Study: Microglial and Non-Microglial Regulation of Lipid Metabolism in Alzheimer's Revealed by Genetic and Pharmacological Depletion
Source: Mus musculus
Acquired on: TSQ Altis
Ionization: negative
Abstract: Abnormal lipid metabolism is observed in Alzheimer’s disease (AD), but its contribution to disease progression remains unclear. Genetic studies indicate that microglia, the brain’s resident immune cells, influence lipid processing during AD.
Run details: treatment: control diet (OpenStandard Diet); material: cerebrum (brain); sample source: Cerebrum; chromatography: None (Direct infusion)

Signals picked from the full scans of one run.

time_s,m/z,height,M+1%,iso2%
18,640.6,1.0e5,-,-
18,724.7,9.8e4,-,-
18,626.6,9.6e4,-,-
18,682.9,9.5e4,-,-
18,669.0,9.2e4,-,-
18,653.3,9.0e4,-,-
18,970.8,8.7e4,-,-
18,830.9,8.3e4,-,-
18,695.9,8.2e4,-,-
18,605.0,8.1e4,-,-
18,812.5,8.0e4,-,-
18,621.6,7.9e4,-,-
18,703.7,7.7e4,-,-
18,618.2,7.7e4,-,-
18,572.2,7.7e4,-,-
18,707.5,7.5e4,-,-
18,917.2,7.2e4,86,-
18,801.8,6.6e4,-,-
18,934.4,6.2e4,85,-
18,997.3,5.5e4,-,-
18,855.8,5.2e4,-,-
18,894.9,5.1e4,-,-
18,993.4,5.0e4,-,-
18,957.9,4.1e4,-,-
19,659.5,1.2e5,-,-
19,622.7,1.0e5,-,-
19,960.4,9.4e4,-,-
19,577.8,9.2e4,-,-
19,645.7,9.2e4,-,-
19,741.8,8.2e4,-,-
19,976.5,8.0e4,-,-
19,606.9,8.0e4,-,-
19,760.2,7.9e4,-,-
19,641.8,7.8e4,-,-
19,518.4,7.6e4,-,-
19,670.1,7.2e4,-,-
19,620.0,7.1e4,-,-
19,830.1,6.2e4,-,-
19,941.6,5.9e4,-,-
19,624.7,5.9e4,-,-
19,939.3,5.6e4,-,-
19,804.1,1.3e5,-,-
19,580.7,1.2e5,-,-
19,690.5,8.3e4,-,-
19,966.9,7.9e4,74,-
19,844.0,7.8e4,-,-
19,827.9,7.4e4,-,-
19,897.6,6.4e4,-,-
19,627.4,6.4e4,-,-
19,931.6,6.3e4,-,-
19,908.0,5.7e4,-,-
19,982.6,5.3e4,-,-
20,535.8,1.2e5,-,-
20,641.0,1.0e5,-,-
20,506.8,1.0e5,-,-
20,704.9,9.9e4,-,-
20,653.7,9.8e4,-,-
20,569.8,9.6e4,-,-
20,814.9,9.5e4,-,-
20,527.8,9.2e4,-,-
20,942.8,8.4e4,-,-
20,682.1,7.1e4,-,-
20,947.6,6.3e4,-,-
20,922.7,6.2e4,-,-
20,513.7,6.0e4,-,-
20,916.0,5.8e4,-,-
20,991.7,5.7e4,-,-
20,859.0,5.6e4,-,-
20,895.4,4.6e4,-,-
20,959.4,3.3e4,-,-
20,782.7,1.1e5,-,-
20,605.7,9.7e4,-,-
20,717.1,8.9e4,-,-
20,632.9,8.0e4,-,-
20,703.1,7.6e4,-,-
20,831.7,7.3e4,-,-
20,935.9,6.8e4,-,-
20,590.6,6.0e4,-,-
21,784.6,1.4e5,-,-
21,603.6,1.1e5,-,-
21,877.6,1.1e5,-,-
21,773.0,9.7e4,-,-
21,695.3,8.7e4,-,-
21,519.7,8.1e4,-,-
21,714.1,8.1e4,-,-
21,683.9,7.9e4,-,-
21,881.3,7.8e4,-,-
21,689.6,7.4e4,-,-
21,707.1,7.1e4,-,-
21,998.8,6.9e4,-,-
21,983.5,6.8e4,-,-
21,655.0,6.7e4,-,-
21,616.4,6.1e4,-,-
21,637.0,5.8e4,-,-
21,995.7,5.5e4,-,-
21,951.6,5.4e4,-,-
21,994.6,5.0e4,-,-
21,912.3,5.0e4,-,-
21,957.4,4.9e4,-,-
21,910.1,4.1e4,-,-
21,740.5,1.3e5,-,-
21,702.6,1.2e5,-,-
21,785.4,1.1e5,-,-
21,725.2,1.1e5,-,-
21,663.7,9.4e4,-,-
21,799.7,9.1e4,-,-
21,631.1,7.9e4,-,-
21,925.1,7.4e4,-,-
21,839.3,7.3e4,-,-
21,501.7,7.2e4,-,-
21,898.7,6.7e4,-,-
21,623.1,6.4e4,-,-
21,800.3,6.2e4,-,-
21,610.1,6.0e4,-,-
21,932.0,5.2e4,-,-
21,603.9,4.4e4,-,-
21,989.2,4.3e4,-,-
21,961.0,3.4e4,-,-
21,968.8,3.0e4,-,-
22,536.8,1.7e5,-,-
22,572.7,1.5e5,-,-
22,857.6,1.2e5,-,-
22,739.7,1.1e5,-,-
22,525.8,1.1e5,-,-
22,549.7,9.7e4,-,-
22,813.0,9.4e4,-,-
22,986.2,8.9e4,-,-
22,656.8,8.4e4,-,-
22,692.1,8.2e4,-,-
22,959.0,7.9e4,-,-
22,636.6,7.4e4,-,-
22,781.0,7.2e4,-,-
22,612.5,7.2e4,-,-
22,923.5,7.0e4,-,-
22,691.0,6.8e4,-,-
22,871.6,6.7e4,-,-
22,946.0,6.1e4,-,-
22,988.5,5.7e4,-,-
22,965.4,5.2e4,-,-
22,954.0,3.7e4,-,-
22,672.6,1.1e5,-,-
22,728.9,1.1e5,-,-
22,946.6,8.1e4,-,-
22,815.5,7.9e4,-,-
22,704.2,7.7e4,-,-
22,608.6,7.1e4,-,-
22,964.1,6.5e4,-,-
22,669.3,5.1e4,-,-
22,974.5,4.9e4,-,-
22,949.7,4.9e4,-,-
22,681.0,4.6e4,-,-
22,859.4,4.2e4,-,-
22,950.3,3.9e4,-,-
22,980.9,3.5e4,-,-
23,553.7,1.3e5,-,-
23,627.9,9.2e4,-,-
23,698.9,8.6e4,-,-
23,941.9,8.5e4,-,-
23,652.2,8.2e4,-,-
23,634.9,7.6e4,-,-
23,638.5,7.4e4,-,-
23,661.7,7.0e4,-,-
23,755.2,6.7e4,-,-
23,989.8,5.9e4,67,-
23,671.3,5.7e4,-,-
23,931.0,4.9e4,-,-
23,948.2,4.7e4,-,-
23,534.8,1.5e5,-,-
23,680.5,1.2e5,-,-
23,566.8,1.1e5,-,-
23,533.8,1.1e5,-,-
23,712.3,1.1e5,-,-
23,719.5,1.1e5,-,-
23,514.7,1.1e5,-,-
23,603.0,9.9e4,-,-
23,866.8,9.4e4,-,-
23,567.7,8.8e4,-,-
23,519.8,8.5e4,-,-
23,644.1,8.2e4,-,-
23,910.7,7.1e4,-,-
23,916.8,7.0e4,-,-
23,643.1,6.9e4,-,-
23,648.3,6.8e4,-,-
23,585.4,6.8e4,-,-
23,639.7,6.5e4,-,-
23,743.1,6.4e4,-,-
23,829.8,6.2e4,-,-
23,969.4,4.6e4,-,-
23,904.0,4.2e4,-,-
23,971.4,3.9e4,-,-
24,522.8,1.6e5,-,-
24,688.8,1.0e5,-,-
24,843.5,1.0e5,-,-
24,731.2,9.1e4,-,-
24,971.7,8.7e4,-,-
24,591.1,8.6e4,-,-
24,924.7,8.2e4,-,-
24,992.8,7.6e4,77,-
24,508.8,7.2e4,-,-
24,615.8,6.8e4,-,-
